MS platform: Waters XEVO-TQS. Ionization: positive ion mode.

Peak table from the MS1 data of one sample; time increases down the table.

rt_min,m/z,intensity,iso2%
0.15,128.178,5.9e6,-
0.15,159.942,4.9e6,-
0.19,111.207,5.8e6,-
0.19,177.937,4.0e6,-
0.22,114.729,4.5e6,-
0.25,114.217,6.3e6,-
0.25,195.292,5.2e6,-
0.25,178.129,5.1e6,-
0.29,177.873,6.5e6,-
0.29,102.305,5.7e6,-
0.29,136.183,5.0e6,-
0.29,158.469,4.9e6,-
0.32,280.267,7.2e6,-
0.32,94.876,5.4e6,-
0.32,118.572,5.4e6,-
0.32,199.390,5.3e6,-
0.32,127.794,4.5e6,-
0.36,101.857,7.0e6,-
0.36,144.893,6.3e6,-
0.36,294.994,5.5e6,-
0.36,128.242,5.3e6,-
0.39,280.395,5.8e6,-
0.39,115.690,5.0e6,-
0.39,170.125,4.4e6,-
0.42,99.999,6.4e6,-
0.42,173.775,5.5e6,-
0.42,110.951,4.5e6,-
0.42,114.281,4.0e6,-
0.46,198.814,5.6e6,-
0.46,180.115,4.7e6,-
0.49,174.031,6.6e6,-
0.49,101.793,6.0e6,-
0.49,119.917,4.5e6,-
0.49,175.055,4.2e6,-
0.49,163.593,4.1e6,-
0.53,102.241,6.8e6,-
0.53,198.942,5.8e6,-
0.53,178.514,5.4e6,-
0.53,170.253,5.2e6,-
0.53,115.882,5.1e6,-
0.53,132.341,5.1e6,-
0.53,163.785,4.9e6,-
0.53,178.257,4.7e6,-
0.53,95.132,4.7e6,-
0.53,169.868,4.6e6,-
0.53,199.454,4.6e6,-
0.53,135.927,4.5e6,-
0.53,178.193,4.5e6,-
0.53,130.676,4.4e6,-
0.53,195.035,4.3e6,-
0.53,234.866,4.2e6,-
0.56,150.400,5.1e6,-
0.56,103.906,4.9e6,-
0.56,144.829,4.7e6,-
0.56,177.745,4.6e6,-
0.56,136.119,4.5e6,-
0.56,129.971,4.0e6,-
0.56,128.306,3.8e6,-
0.59,127.922,4.5e6,-
0.59,191.065,4.4e6,-
0.59,234.930,4.3e6,-
0.59,173.647,3.8e6,-
0.63,115.818,6.3e6,-
0.63,199.262,6.0e6,-
0.63,111.207,4.5e6,-
0.63,176.528,4.4e6,-
0.63,178.065,3.6e6,-
0.66,113.769,4.9e6,-
0.70,130.932,4.6e6,-
0.70,174.863,4.5e6,-
0.70,163.849,4.2e6,-
0.70,128.178,4.0e6,-
0.70,133.365,3.4e6,-
0.73,72.268,5.2e6,-
0.73,71.564,4.8e6,-
0.73,127.986,4.1e6,-
0.73,219.562,4.0e6,-
0.73,111.335,3.8e6,-
0.76,164.041,4.7e6,-
0.76,174.351,4.6e6,-
0.80,171.469,4.8e6,-
0.80,191.129,4.2e6,-
0.80,257.022,3.9e6,-
0.83,120.109,4.5e6,-
0.83,135.607,4.1e6,-
0.83,116.266,3.9e6,-
0.87,114.153,5.5e6,-
0.87,114.217,5.3e6,-
0.87,134.902,4.8e6,-
0.87,100.064,4.1e6,-
0.90,103.778,4.9e6,-
0.90,169.996,4.4e6,-
0.90,169.804,4.0e6,-
0.90,94.748,4.0e6,-
0.90,174.991,3.6e6,-
0.93,85.974,5.2e6,-
0.93,199.390,4.4e6,-
0.93,115.178,4.0e6,-
0.93,131.188,3.9e6,-
0.93,86.102,3.9e6,-
0.97,134.390,5.4e6,-
0.97,128.114,4.7e6,-
0.97,163.913,4.1e6,-
0.97,147.070,4.1e6,-
1.00,88.408,4.1e6,-
1.00,113.192,4.1e6,-
1.04,72.076,5.7e6,-
1.04,163.721,4.7e6,-
1.04,147.134,4.7e6,-
1.04,219.562,4.3e6,-
1.04,135.991,4.3e6,-
1.04,175.120,4.0e6,-
1.04,164.233,3.9e6,-
1.04,118.636,3.6e6,-
1.04,69.899,3.6e6,-
1.07,150.400,5.3e6,-
1.07,118.700,5.2e6,-
1.07,145.277,4.7e6,-
1.07,178.129,4.3e6,-
1.07,116.202,4.2e6,-
1.07,145.341,4.1e6,-
1.07,170.381,4.1e6,-
1.10,164.105,5.2e6,-
1.10,135.799,4.8e6,-
1.10,104.034,4.7e6,-
1.10,170.253,4.4e6,-
1.10,191.065,3.0e6,-
1.14,95.068,4.5e6,-
1.14,103.842,4.5e6,-
1.14,144.829,4.5e6,-
1.14,175.055,4.0e6,-
1.14,146.622,3.7e6,-
1.17,101.729,5.1e6,-
1.17,114.345,4.5e6,-
1.17,144.573,4.5e6,-
1.17,130.868,4.3e6,-
1.17,135.735,4.2e6,-
1.17,170.060,4.2e6,-
1.17,174.351,4.2e6,-
1.17,177.937,3.9e6,-
1.17,70.091,3.8e6,-
1.17,162.376,3.7e6,-
1.21,130.740,4.8e6,-
1.21,113.064,4.8e6,-
1.21,85.782,4.0e6,-
1.21,169.868,3.8e6,-
1.21,133.558,3.6e6,-
1.21,103.906,3.5e6,-
1.21,69.642,3.4e6,-
1.24,106.404,5.1e6,-
1.24,73.485,5.1e6,-
1.24,135.863,4.7e6,-
1.24,59.331,4.1e6,-
1.27,169.740,4.4e6,-
1.27,113.705,3.4e6,-
1.31,164.169,5.4e6,-
1.31,100.192,4.1e6,-
1.31,118.764,3.9e6,-
1.31,155.075,3.8e6,-
1.31,198.686,3.7e6,-
1.31,170.125,3.6e6,-
1.34,113.833,5.9e6,-
1.34,127.986,4.9e6,-
1.34,114.281,4.3e6,-
1.34,101.793,4.2e6,-
1.34,117.611,4.0e6,-
1.34,130.996,3.8e6,-
1.34,112.872,3.8e6,-
1.34,131.252,3.7e6,-
1.38,169.996,5.4e6,-
1.38,136.183,5.1e6,-
1.38,127.858,4.9e6,-
1.38,145.213,4.9e6,-
1.38,163.593,4.3e6,-
1.38,178.514,4.0e6,-
1.38,119.917,4.0e6,-
1.41,113.897,5.6e6,-
1.41,119.340,4.3e6,-
1.41,234.930,3.6e6,-
1.44,129.075,6.5e6,-
1.44,128.883,6.1e6,-
1.44,128.947,5.7e6,-
1.44,175.184,4.8e6,-
1.44,129.139,4.7e6,-
1.44,86.102,3.6e6,-
1.44,94.812,3.5e6,-
1.48,128.755,5.7e6,-
1.48,145.085,4.6e6,-
1.48,129.203,4.3e6,-
1.48,119.853,3.9e6,-
1.48,100.064,3.8e6,-
1.48,110.951,3.7e6,-
1.48,104.226,3.3e6,-
1.48,86.230,3.0e6,-
1.51,179.538,4.4e6,-
1.51,220.266,3.6e6,-
1.51,128.114,3.1e6,-
1.51,139.962,3.1e6,-
1.55,155.972,3.2e6,-
1.58,118.380,4.6e6,-
1.58,198.750,3.9e6,-
1.58,170.189,3.6e6,-
1.58,145.277,3.5e6,-
1.58,57.922,3.3e6,-
1.58,58.178,3.2e6,-
1.58,144.637,2.9e6,-
1.61,178.257,4.0e6,-
1.61,195.228,3.5e6,-
1.61,144.573,2.9e6,-
1.65,177.617,6.1e6,-
1.65,136.247,4.4e6,-
1.65,199.390,4.2e6,-
1.65,219.946,3.5e6,-
1.65,144.765,3.4e6,-
1.65,59.331,3.3e6,-
1.65,86.166,3.2e6,-
1.65,95.068,3.1e6,-
1.68,116.138,4.9e6,-
1.68,71.628,4.1e6,-
1.68,103.970,3.8e6,-
1.68,76.367,3.8e6,-
1.68,69.835,3.7e6,-
1.68,145.341,3.2e6,-
1.72,135.927,4.6e6,-
1.72,174.991,4.2e6,-
1.72,104.162,3.8e6,-
1.72,85.910,3.4e6,-
1.72,114.793,3.3e6,-
1.75,164.169,4.4e6,-
1.75,178.065,4.3e6,-
1.75,169.804,3.9e6,-
1.75,174.735,3.7e6,-
1.78,71.564,4.6e6,-
1.78,249.018,4.1e6,-
1.78,116.266,4.1e6,-
1.78,219.562,4.1e6,-
1.78,113.833,4.1e6,-
1.78,120.045,3.8e6,-
1.78,220.266,3.3e6,-
1.82,132.661,4.8e6,-
1.82,102.177,4.7e6,-
1.82,163.977,4.6e6,-
1.82,194.779,4.3e6,-
1.82,127.730,4.3e6,-
1.82,135.799,4.2e6,-
1.82,195.035,4.2e6,-
1.82,195.292,3.4e6,-
1.82,147.070,3.2e6,-
1.85,178.001,4.7e6,-
1.85,169.932,4.3e6,-
1.85,169.868,4.1e6,-
1.85,57.986,2.9e6,-
1.89,133.558,4.8e6,-
1.89,149.376,3.8e6,-
1.89,163.849,3.4e6,-
1.89,86.230,3.4e6,-
1.92,116.394,4.6e6,-
1.92,130.932,4.5e6,-
1.92,195.099,4.3e6,-
1.92,132.341,4.3e6,-
1.92,194.843,4.2e6,-
1.92,175.248,3.8e6,-
1.92,112.808,3.7e6,-
1.92,194.971,3.7e6,-
1.92,279.626,3.4e6,-
1.92,135.543,3.0e6,-
1.92,118.380,2.8e6,-
1.95,145.021,3.7e6,-
1.95,132.597,3.6e6,-
1.95,170.189,3.3e6,-
1.95,146.686,3.0e6,-
1.99,131.252,4.4e6,-
1.99,131.316,4.1e6,-
1.99,145.213,3.6e6,-
1.99,114.857,3.6e6,-
1.99,136.183,3.3e6,-
2.02,90.777,4.8e6,-
2.02,72.268,4.7e6,-
2.02,131.188,4.5e6,-
2.02,104.034,4.3e6,-
2.02,199.454,4.1e6,-
2.02,234.994,4.1e6,-
2.02,170.125,4.0e6,-
2.02,170.253,3.9e6,-
2.02,135.159,3.9e6,-
2.02,120.173,3.5e6,-
2.02,195.164,3.4e6,-
2.02,128.114,3.4e6,-
2.02,131.572,3.1e6,-
2.06,173.647,5.1e6,-
2.06,135.991,4.8e6,-
2.06,117.611,3.5e6,-
2.06,111.143,3.4e6,-
2.06,146.750,3.4e6,-
2.06,220.330,3.3e6,-
2.06,99.999,2.9e6,-
2.09,150.400,4.7e6,-
2.09,85.846,3.6e6,-
2.12,163.593,4.3e6,-
2.12,94.940,4.1e6,-
2.12,169.868,3.8e6,-
2.12,234.930,3.8e6,-
2.12,164.361,3.3e6,-
2.12,220.202,3.3e6,-
2.12,177.745,2.8e6,-
2.16,136.119,4.3e6,-
2.19,175.120,4.0e6,-
2.19,130.804,3.8e6,-
2.19,174.799,3.7e6,-
2.19,102.305,3.7e6,-
2.19,145.149,3.2e6,-
2.23,115.882,5.3e6,-
2.23,174.927,4.5e6,-
2.23,131.636,4.4e6,-
2.23,163.785,3.9e6,-
2.23,177.937,3.7e6,-
2.23,234.866,3.6e6,-
2.23,177.809,3.4e6,-
2.26,163.721,3.4e6,-
2.26,75.343,3.4e6,-
2.26,155.972,3.0e6,-
2.29,174.415,3.7e6,-
2.29,194.907,3.6e6,-
2.29,148.543,3.6e6,-
2.29,104.226,3.3e6,-
2.29,133.365,3.0e6,-
2.33,173.711,6.1e6,-
2.33,218.601,4.5e6,-
2.33,129.011,4.3e6,-
2.33,131.060,4.2e6,-
2.33,131.124,4.1e6,-
2.33,129.139,4.0e6,-
2.33,128.947,3.6e6,-
2.33,174.479,3.3e6,-
2.36,135.671,4.1e6,-
2.36,130.740,4.1e6,-
2.36,130.996,3.8e6,-
2.36,114.921,3.6e6,-
2.36,144.765,3.4e6,-
2.36,156.100,3.0e6,-
2.40,163.849,4.8e6,-
2.40,69.771,4.0e6,-
2.40,163.657,3.9e6,-
2.40,120.173,3.9e6,-
2.40,119.981,3.9e6,-
2.40,99.935,3.7e6,-
2.40,118.700,3.5e6,-
2.40,104.162,3.4e6,-
2.40,174.607,3.0e6,-
2.40,160.006,3.0e6,-
2.43,198.750,4.5e6,-
2.43,133.301,4.4e6,-
2.43,130.868,4.2e6,-
2.43,102.049,4.1e6,-
2.43,117.611,4.0e6,-
2.43,119.917,3.7e6,-
2.43,163.528,3.7e6,-
2.43,119.853,3.4e6,-
2.43,219.882,2.8e6,-
2.46,171.469,4.9e6,-
2.46,75.535,4.0e6,-
2.46,95.132,3.6e6,-
2.46,128.819,3.2e6,-
2.46,143.932,3.2e6,-
2.46,120.941,3.1e6,-
2.50,98.398,3.7e6,-
2.50,135.607,3.6e6,-
2.50,170.317,3.3e6,-
2.53,179.538,5.3e6,-
2.53,112.872,4.6e6,-
2.53,135.799,4.3e6,-
2.53,119.661,4.2e6,-
2.53,135.927,4.1e6,-
2.53,180.179,3.8e6,-
2.53,88.408,3.6e6,-
2.53,72.268,3.2e6,-
2.53,114.857,2.9e6,-
2.57,194.843,4.4e6,-
2.57,100.064,3.4e6,-
2.57,135.991,3.1e6,-
2.57,91.097,3.1e6,-
2.57,110.823,2.9e6,-
2.60,144.957,4.0e6,-
2.60,175.248,3.9e6,-
2.60,175.184,3.5e6,-
2.60,128.883,3.4e6,-
2.63,178.129,4.6e6,-
2.63,170.253,4.0e6,-
2.63,101.729,4.0e6,-
2.63,115.754,3.6e6,-
2.63,130.676,3.6e6,-
2.63,86.166,3.5e6,-
2.63,147.134,3.2e6,-
2.67,170.060,4.7e6,-
2.67,131.572,4.6e6,-
2.67,219.562,4.1e6,-
2.67,175.055,3.9e6,-
2.67,234.994,3.9e6,-
2.67,195.164,3.8e6,-
2.67,178.065,3.4e6,-
